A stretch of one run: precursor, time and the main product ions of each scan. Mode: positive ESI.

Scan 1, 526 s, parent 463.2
STRONG [over 15%]	463.2, 351.1, 461.2
WEAK [up to 15%]	463.2, 441.2, 261.1, 291.6, 317.9, 239.4, 285.7, 295.8, 124.3, 327.1, 363.8, 125.0, 183.0, 218.1, 157.0

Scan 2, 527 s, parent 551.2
STRONG [over 15%]	549.2, 551.2, 489.2, 225.0, 491.2, 185.0, 167.0, 183.0, 207.0, 226.0, 379.1, 251.0, 493.1, 137.0, 219.1, 439.1, 548.2
WEAK [up to 15%]	163.0

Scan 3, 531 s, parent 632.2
STRONG [over 15%]	632.2, 248.0, 266.1, 629.2, 205.1, 630.3, 226.9, 586.2, 465.2, 572.2, 259.1, 548.9, 107.1, 629.0, 348.1, 293.1, 632.4, 530.1

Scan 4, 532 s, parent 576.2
STRONG [over 15%]	576.2, 573.3, 439.1, 284.2, 573.3, 576.6, 257.0, 573.2
WEAK [up to 15%]	125.1, 451.2, 226.9, 283.2, 574.4, 104.1, 228.5, 557.6, 574.2, 576.4

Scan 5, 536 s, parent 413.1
STRONG [over 15%]	189.0, 301.0, 413.1, 171.0, 302.0, 293.1, 50.3, 170.1
WEAK [up to 15%]	96.2, 117.8, 210.8, 213.1, 317.0, 90.7, 173.3, 269.6, 198.9, 214.0

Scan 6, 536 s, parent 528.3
STRONG [over 15%]	283.2, 284.2, 311.2
WEAK [up to 15%]	414.1, 413.1, 528.2, 312.2, 311.2, 526.4, 273.7, 188.0, 361.1, 207.0, 104.0, 116.3, 282.8, 90.8, 256.2

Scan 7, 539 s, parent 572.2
STRONG [over 15%]	572.2, 248.0, 460.1
WEAK [up to 15%]	266.1, 512.2, 202.1, 317.1, 513.2, 400.1, 253.0, 401.1, 267.1, 181.0, 348.0, 572.4, 209.0, 220.1, 461.1

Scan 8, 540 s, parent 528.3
STRONG [over 15%]	283.2, 284.2, 311.2
WEAK [up to 15%]	528.3, 391.2, 526.3, 312.2, 147.6, 385.2, 159.4, 197.0, 133.0, 136.1, 283.5, 284.2, 278.8, 413.1, 69.1

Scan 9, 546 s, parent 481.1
STRONG [over 15%]	413.1, 301.0, 171.0, 414.1, 479.2, 189.0, 176.0, 479.2, 240.1, 261.1, 222.0, 123.0, 403.0, 478.2, 161.1, 154.9, 153.0, 154.0

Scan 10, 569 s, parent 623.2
STRONG [over 15%]	147.1, 157.1, 621.2, 621.2, 121.1, 342.2, 199.1, 173.1, 249.1, 620.3, 221.1, 45.5, 116.0, 76.8, 197.1, 285.1, 306.1, 145.1

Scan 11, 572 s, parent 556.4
STRONG [over 15%]	311.2, 283.2, 556.4, 312.2
WEAK [up to 15%]	284.2, 313.2, 242.2, 223.0, 447.1, 156.1, 274.2, 332.1, 497.3, 195.6, 236.2, 305.1, 409.0, 165.0

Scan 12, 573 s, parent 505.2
STRONG [over 15%]	505.2, 390.1, 393.1, 281.0, 394.1, 395.1, 395.1, 503.1, 503.2, 55.1, 373.2, 466.3, 240.0, 217.0, 303.1, 349.2, 153.0, 315.1

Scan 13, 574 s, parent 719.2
STRONG [over 15%]	184.0, 719.2, 391.1, 164.0, 339.2, 226.9
WEAK [up to 15%]	247.8, 578.4, 48.0, 130.5, 509.1, 305.1, 168.0, 139.0, 181.4, 239.2, 203.1, 662.3

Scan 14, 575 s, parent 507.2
STRONG [over 15%]	507.2, 505.2, 507.2, 395.1, 505.2, 505.1, 127.7, 371.0, 135.1, 393.1
WEAK [up to 15%]	385.2, 334.1, 95.0, 290.8, 504.1, 223.1, 298.8, 491.0

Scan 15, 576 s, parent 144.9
STRONG [over 15%]	103.9, 131.9, 73.3, 105.9, 132.0, 66.8, 121.9, 121.9, 123.9, 62.8, 68.1
WEAK [up to 15%]	47.0, 74.7, 65.3

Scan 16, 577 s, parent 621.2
STRONG [over 15%]	621.2, 621.2, 291.2, 143.8, 183.1, 287.1, 115.0, 174.9, 274.1, 139.1, 147.1, 227.1, 365.1, 160.0, 419.2, 311.2, 367.1, 159.0

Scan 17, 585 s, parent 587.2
STRONG [over 15%]	519.2, 584.4, 585.4, 520.2, 585.3, 587.3, 300.2, 329.2, 256.2
WEAK [up to 15%]	527.3, 587.2, 285.3, 407.1, 587.4, 333.1, 158.9, 284.2, 587.2

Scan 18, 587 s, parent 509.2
STRONG [over 15%]	509.2
WEAK [up to 15%]	449.2, 397.1, 506.2, 256.2, 398.1, 470.2, 449.3, 447.2, 400.2, 372.1, 173.1, 284.2, 165.0, 371.0, 336.5, 379.1, 193.2

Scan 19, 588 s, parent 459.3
STRONG [over 15%]	459.3, 459.2, 406.6, 375.5, 404.2, 459.1, 124.1, 457.2, 459.4, 289.0, 177.1, 184.8, 217.0, 229.0, 352.3, 389.9, 247.1, 359.5

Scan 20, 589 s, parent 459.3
STRONG [over 15%]	459.3, 459.2, 371.1, 195.0, 397.2, 223.0, 173.1, 405.2, 170.0, 457.3, 184.8, 376.2, 457.2, 120.9, 387.1, 459.2, 387.1, 197.5

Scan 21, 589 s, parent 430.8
STRONG [over 15%]	158.9, 226.9, 274.0, 227.9, 346.1, 91.0, 98.0, 429.2, 275.1, 299.0, 183.0, 255.0, 375.2, 312.0, 326.9, 395.7, 343.0, 248.9

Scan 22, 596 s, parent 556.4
STRONG [over 15%]	311.2, 283.2, 554.4, 312.2, 270.2, 284.2
WEAK [up to 15%]	554.7, 325.2, 556.3, 313.2, 295.0, 106.0, 242.3, 297.2, 185.1, 115.1, 127.4, 220.8

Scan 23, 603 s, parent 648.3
STRONG [over 15%]	286.1, 378.1, 304.1, 648.3, 190.1, 645.3, 646.3, 406.1, 490.2, 322.1, 462.1, 350.1, 226.9, 646.3, 360.1, 321.0, 379.1, 648.4

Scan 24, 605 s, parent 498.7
STRONG [over 15%]	226.9, 158.9, 311.1
WEAK [up to 15%]	497.1, 373.2, 435.2, 497.2, 367.1, 209.1, 497.2, 496.2, 84.5, 498.7, 89.1, 133.1, 362.8, 84.5, 328.9

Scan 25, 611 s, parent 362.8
STRONG [over 15%]	158.9, 226.9, 363.1, 363.2, 361.1, 361.2, 363.1, 361.1, 249.4, 175.3, 95.1, 45.0, 346.1, 139.8, 332.0, 143.6, 304.1, 191.0

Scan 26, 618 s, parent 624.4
STRONG [over 15%]	624.4, 311.2, 340.2, 213.0, 181.0, 226.9, 211.0, 622.2, 231.0, 327.9, 212.6, 622.3, 195.0, 90.6, 148.0, 193.0, 309.0, 133.1

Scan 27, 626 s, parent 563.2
STRONG [over 15%]	563.2, 226.9, 158.9, 563.2, 311.2, 339.1, 65.0, 451.2, 493.2, 331.1, 298.1, 561.2
WEAK [up to 15%]	450.1, 284.2, 211.1, 263.2, 449.2, 561.7

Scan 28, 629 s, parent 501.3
STRONG [over 15%]	501.3, 158.9, 499.3
WEAK [up to 15%]	226.9, 347.1, 501.2, 363.1, 499.2, 501.2, 484.3, 136.4, 443.1, 111.0, 359.2, 441.1, 191.0, 385.1, 158.5

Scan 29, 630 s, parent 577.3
STRONG [over 15%]	575.2, 577.3, 517.3, 463.2, 575.3, 405.2, 191.0, 271.1, 574.3, 403.2, 473.3, 577.4, 337.1, 221.0, 574.3, 577.4, 133.1, 153.0

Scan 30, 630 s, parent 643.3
STRONG [over 15%]	177.0, 497.2, 337.1, 643.3, 226.0, 265.1, 225.0, 641.2, 641.3, 144.9, 73.5, 249.6, 606.2, 584.3, 241.0, 265.0, 340.2, 498.2

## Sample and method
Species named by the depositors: Bryozoans and Tunicates
MS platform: maXis
Preparation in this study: Extracted with ethyl acetate and methanol; UPLC-MS/MS on a Bruker maXis qTOF.
Study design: Benthic interaction samples (mostly bryozoans and tunicates) were collected from ARMS plates in Moorea.
Extract: ethyl acetate and methanol
Setting: ARMS plates, Moorea, Pacific Ocean
Method: UPLC-MS/MS qTOF maXis
Dataset: Moorea Interactions 2014 UPLC-MS/MS qTOF Maxis
